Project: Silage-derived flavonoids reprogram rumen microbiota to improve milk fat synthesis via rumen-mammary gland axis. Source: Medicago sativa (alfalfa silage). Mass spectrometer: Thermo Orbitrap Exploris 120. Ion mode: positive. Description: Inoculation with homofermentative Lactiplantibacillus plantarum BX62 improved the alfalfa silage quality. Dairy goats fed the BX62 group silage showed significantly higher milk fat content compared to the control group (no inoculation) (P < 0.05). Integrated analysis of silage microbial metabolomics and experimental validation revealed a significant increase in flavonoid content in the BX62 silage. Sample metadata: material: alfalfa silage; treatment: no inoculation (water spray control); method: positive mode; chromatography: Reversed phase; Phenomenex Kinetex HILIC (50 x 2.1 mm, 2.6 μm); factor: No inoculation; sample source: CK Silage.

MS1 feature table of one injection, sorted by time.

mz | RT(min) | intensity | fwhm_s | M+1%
237.1121 | 2.67 | 5.7e6 | 3 | 14
401.2009 | 2.67 | 3.3e6 | 5 | 55
163.0752 | 2.67 | 2.8e6 | 3 | -
239.1277 | 2.67 | 2.8e6 | 6 | 15
346.2352 | 2.67 | 2.1e6 | 6 | 22
332.2066 | 2.67 | 1.8e6 | 4 | -
289.0819 | 2.67 | 1.3e6 | 4 | -
257.1493 | 2.67 | 1.3e6 | 4 | -
186.1123 | 2.68 | 4.7e6 | 17 | 11
280.1067 | 2.68 | 4.1e6 | 3 | 29
308.2220 | 2.68 | 1.6e6 | 4 | -
304.1291 | 2.68 | 1.5e6 | 3 | -
287.1600 | 2.68 | 1.4e6 | 5 | -
341.1960 | 2.68 | 1.4e6 | 3 | -
173.1323 | 2.68 | 1.3e6 | 7 | -
559.2155 | 2.68 | 6.8e6 | 3 | 31
801.3964 | 2.68 | 4.7e6 | 4 | 44
389.2169 | 2.68 | 2.1e6 | 3 | -
283.1265 | 2.68 | 1.9e6 | 5 | -
261.1441 | 2.68 | 1.6e6 | 4 | -
774.3520 | 2.68 | 1.4e6 | 3 | -
156.0492 | 2.68 | 1.2e6 | 9 | -
234.0759 | 2.69 | 1.8e6 | 12 | -
211.0956 | 2.69 | 1.3e6 | 5 | -
585.2886 | 2.69 | 7.7e6 | 3 | 28
547.3326 | 2.69 | 5.2e6 | 3 | 25
290.0424 | 2.69 | 4.6e6 | 8 | 13
285.1601 | 2.69 | 3.3e6 | 3 | 20
439.2918 | 2.69 | 1.7e6 | 6 | -
670.3284 | 2.69 | 1.6e6 | 3 | 30
193.1222 | 2.69 | 1.4e6 | 7 | -
166.0335 | 2.69 | 1.4e6 | 12 | -
505.1801 | 2.70 | 2.5e6 | 6 | 25
259.1515 | 2.70 | 2.4e6 | 5 | -
251.1254 | 2.70 | 1.9e6 | 3 | -
336.1917 | 2.70 | 1.6e6 | 3 | -
289.1182 | 2.70 | 1.5e6 | 5 | -
279.1202 | 2.71 | 9.3e6 | 3 | 15
257.1381 | 2.71 | 3.7e6 | 3 | 15
330.1732 | 2.71 | 3.1e6 | 3 | -
